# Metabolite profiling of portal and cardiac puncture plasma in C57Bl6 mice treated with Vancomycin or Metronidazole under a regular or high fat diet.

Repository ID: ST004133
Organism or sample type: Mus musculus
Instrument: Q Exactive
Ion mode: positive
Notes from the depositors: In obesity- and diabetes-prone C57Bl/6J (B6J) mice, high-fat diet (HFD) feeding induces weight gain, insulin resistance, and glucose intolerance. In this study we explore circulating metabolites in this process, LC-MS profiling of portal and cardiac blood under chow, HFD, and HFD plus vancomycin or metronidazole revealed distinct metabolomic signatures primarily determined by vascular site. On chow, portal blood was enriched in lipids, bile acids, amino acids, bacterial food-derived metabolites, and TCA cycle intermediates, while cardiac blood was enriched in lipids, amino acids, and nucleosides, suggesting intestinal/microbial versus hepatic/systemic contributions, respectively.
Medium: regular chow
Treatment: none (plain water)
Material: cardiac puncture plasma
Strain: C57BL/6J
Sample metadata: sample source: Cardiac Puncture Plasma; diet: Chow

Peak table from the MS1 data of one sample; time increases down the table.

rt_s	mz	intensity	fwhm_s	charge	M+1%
112	317.193	3.1e5	3	-	-
112	109.064	2.9e5	5	-	-
112	311.219	2.0e5	3	-	-
112	311.123	2.0e5	2	-	-
112	101.059	1.9e5	3	-	-
113	173.080	2.5e6	5	-	-
113	279.017	2.4e6	4	1	4
113	374.140	2.0e6	2	1	15
113	304.209	1.4e6	3	1	26
113	364.339	1.3e6	3	1	31
113	328.179	5.8e5	3	-	-
113	347.313	5.1e5	3	-	-
113	243.194	4.8e5	4	-	-
113	191.163	4.6e5	3	-	-
113	181.085	4.4e5	6	-	-
113	228.122	4.1e5	6	-	-
113	214.106	3.7e5	3	-	-
113	205.121	2.3e5	3	-	-
113	115.038	2.3e5	1	-	-
113	93.069	2.0e5	2	-	-
113	244.153	1.0e6	3	-	-
113	310.059	9.9e5	3	-	-
113	190.106	7.9e5	2	-	-
113	237.110	4.6e5	3	-	-
113	237.991	4.4e5	4	-	-
113	165.090	4.3e5	4	-	-
113	127.075	4.2e5	6	-	-
113	211.095	3.8e5	4	-	-
113	251.162	3.8e5	5	-	-
113	354.334	3.5e5	3	-	-
113	223.975	3.5e5	3	-	-
113	168.122	2.7e5	3	-	-
113	573.098	2.5e5	3	-	-
113	596.254	2.5e5	3	-	-
113	537.532	2.5e5	2	-	-
113	265.998	2.3e5	3	-	-
113	217.142	2.2e5	2	-	-
113	442.203	2.1e5	3	-	-
113	205.051	1.8e5	6	-	-
113	325.115	1.0e6	6	-	-
